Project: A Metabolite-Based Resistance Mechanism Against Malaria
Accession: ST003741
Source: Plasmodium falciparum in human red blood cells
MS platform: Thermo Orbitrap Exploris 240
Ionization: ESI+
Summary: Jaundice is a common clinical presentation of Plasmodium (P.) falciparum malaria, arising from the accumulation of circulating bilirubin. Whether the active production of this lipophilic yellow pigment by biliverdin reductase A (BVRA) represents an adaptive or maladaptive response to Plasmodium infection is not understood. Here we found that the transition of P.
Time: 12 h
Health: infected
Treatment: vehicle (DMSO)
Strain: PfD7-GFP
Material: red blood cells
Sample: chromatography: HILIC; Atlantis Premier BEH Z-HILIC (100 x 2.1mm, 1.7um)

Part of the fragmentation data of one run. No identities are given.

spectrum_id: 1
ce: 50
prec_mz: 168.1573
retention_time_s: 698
masses: [54.043,92.909,100.100,150.055]
heights: [53,59,63,100]

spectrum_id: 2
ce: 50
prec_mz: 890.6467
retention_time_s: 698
masses: [462.988,523.738,647.591,780.417]
heights: [94,100,97,83]

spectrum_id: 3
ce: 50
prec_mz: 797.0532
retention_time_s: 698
masses: [84.081,110.071,119.013,120.081,197.794,273.061,739.807]
heights: [86,100,32,44,32,30,32]

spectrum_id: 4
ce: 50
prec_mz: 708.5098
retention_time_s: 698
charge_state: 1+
masses: [118.032,208.792,383.139,495.266,551.325]
heights: [41,47,49,100,70]

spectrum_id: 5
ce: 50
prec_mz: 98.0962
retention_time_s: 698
masses: [87.121,98.096]
heights: [86,100]

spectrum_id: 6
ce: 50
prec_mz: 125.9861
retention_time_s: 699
masses: [62.073,84.960,101.092,108.045]
heights: [47,51,43,100]

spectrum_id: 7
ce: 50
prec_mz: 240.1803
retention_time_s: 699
masses: [58.065,223.912]
heights: [100,56]

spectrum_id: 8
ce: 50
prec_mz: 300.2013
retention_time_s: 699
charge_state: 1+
masses: [90.384,95.004,101.809,287.046]
heights: [93,88,100,95]

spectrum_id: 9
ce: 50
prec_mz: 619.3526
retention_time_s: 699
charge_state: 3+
masses: [227.844,1293.075]
heights: [77,100]

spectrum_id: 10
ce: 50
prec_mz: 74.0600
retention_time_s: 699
masses: [46.065]
heights: [100]

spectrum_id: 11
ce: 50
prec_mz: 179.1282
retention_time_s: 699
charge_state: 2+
masses: [51.147,56.049,58.065,59.073,60.081,67.054,70.065,73.275,80.545,84.081,85.065,92.078,96.081,97.089,124.076,126.092,141.102,142.086,147.612,152.071,169.097,170.124,179.128,183.149,191.546,228.171,229.154,340.224]
heights: [4,3,9,8,9,25,42,4,4,100,21,24,11,5,10,4,3,7,26,31,10,4,39,18,4,41,30,11]

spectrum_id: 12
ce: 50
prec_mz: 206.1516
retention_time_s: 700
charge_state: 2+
masses: [54.689,56.828,58.065,59.069,60.081,70.065,71.068,72.247,81.034,81.117,84.081,85.084,88.610,95.135,104.374,118.885,138.091,184.659,207.657,241.156,242.159]
heights: [8,9,100,15,20,38,10,9,11,9,83,22,8,9,11,8,12,14,13,11,11]

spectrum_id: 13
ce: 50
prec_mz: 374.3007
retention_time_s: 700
masses: [64.825,100.290,135.649]
heights: [81,94,100]

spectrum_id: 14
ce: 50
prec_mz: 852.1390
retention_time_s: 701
masses: [110.072,117.160,117.966,158.098]
heights: [100,56,62,57]

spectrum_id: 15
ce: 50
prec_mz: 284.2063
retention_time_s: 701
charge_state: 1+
masses: [58.555,74.716,80.233,87.006,123.747,140.297,148.211,150.682,209.146]
heights: [88,79,76,100,86,83,88,86,88]

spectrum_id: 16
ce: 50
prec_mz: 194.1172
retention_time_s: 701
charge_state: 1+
masses: [58.065,107.049,135.044,194.118]
heights: [29,27,100,64]

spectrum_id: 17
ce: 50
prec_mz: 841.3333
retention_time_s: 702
masses: [402.522,408.525,411.464,428.134,434.837,449.510,479.242,491.776,581.321,618.992,630.929,642.635,659.437,666.120,679.417,679.581,694.204,735.071,780.151,819.507,823.606]
heights: [95,76,75,89,72,83,81,77,74,78,90,82,76,82,80,86,80,82,100,73,78]

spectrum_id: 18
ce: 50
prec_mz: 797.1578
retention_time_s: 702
masses: [857.674,1827.402]
heights: [84,100]

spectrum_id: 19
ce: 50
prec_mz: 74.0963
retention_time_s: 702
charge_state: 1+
masses: [46.065,74.096]
heights: [11,100]

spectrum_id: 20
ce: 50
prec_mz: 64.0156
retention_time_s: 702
masses: [43.315,43.774,44.224,44.453,45.957,46.005,46.547,46.610,46.724,49.544,49.995,54.971,58.497,60.440,60.443,61.343,61.443,62.406,62.411]
heights: [72,78,73,82,73,70,74,71,85,79,67,66,76,100,74,72,73,71,73]

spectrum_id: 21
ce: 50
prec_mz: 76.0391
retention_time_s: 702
masses: [42.953,47.243,60.694]
heights: [91,92,100]

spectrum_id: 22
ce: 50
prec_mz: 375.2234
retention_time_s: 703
masses: [86.096,90.111,148.152,162.088,187.138,201.122]
heights: [100,59,56,51,57,56]

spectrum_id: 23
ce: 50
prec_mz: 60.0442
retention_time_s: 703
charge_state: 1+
masses: [42.034,43.018,60.044]
heights: [2,32,100]

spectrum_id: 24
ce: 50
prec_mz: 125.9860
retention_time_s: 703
masses: [49.906,57.737,59.204,69.340,84.960,108.045]
heights: [44,41,50,46,75,100]

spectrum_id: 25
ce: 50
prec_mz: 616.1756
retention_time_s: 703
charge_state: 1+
masses: [69.924,153.802,213.101,240.874,483.130,497.143,498.152,557.163,616.175]
heights: [7,7,6,7,13,48,81,100,84]

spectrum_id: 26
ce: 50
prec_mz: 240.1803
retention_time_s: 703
masses: [58.065,61.772,73.249,78.291,122.053,137.269,200.563]
heights: [100,51,58,54,52,52,57]

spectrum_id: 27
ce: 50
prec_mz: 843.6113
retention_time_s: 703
masses: [91.875,104.608,167.355,607.281]
heights: [100,90,95,97]

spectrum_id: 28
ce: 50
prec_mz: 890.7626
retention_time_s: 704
masses: [413.918,426.723,440.083,440.230,444.926,475.354,493.866,559.164,574.866,574.981,611.200,671.722,680.170,719.400,755.816,760.829,815.252,842.475,864.784]
heights: [78,77,95,65,72,81,85,79,75,73,89,81,100,74,70,78,88,84,89]

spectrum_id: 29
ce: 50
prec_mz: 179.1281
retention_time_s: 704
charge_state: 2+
masses: [56.049,57.070,58.065,59.049,59.073,60.081,67.054,70.065,84.081,85.065,92.078,95.049,96.081,97.089,114.055,124.076,141.103,142.087,147.612,152.071,169.096,170.123,179.129,183.149,207.149,228.171,229.154,340.222]
heights: [4,4,9,3,11,10,21,38,100,18,16,4,8,7,3,8,4,7,28,33,9,4,52,15,3,43,31,16]

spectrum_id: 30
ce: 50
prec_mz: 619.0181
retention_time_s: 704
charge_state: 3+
masses: [164.694,175.437,565.993,693.814,976.694,1047.189]
heights: [79,74,87,85,87,100]
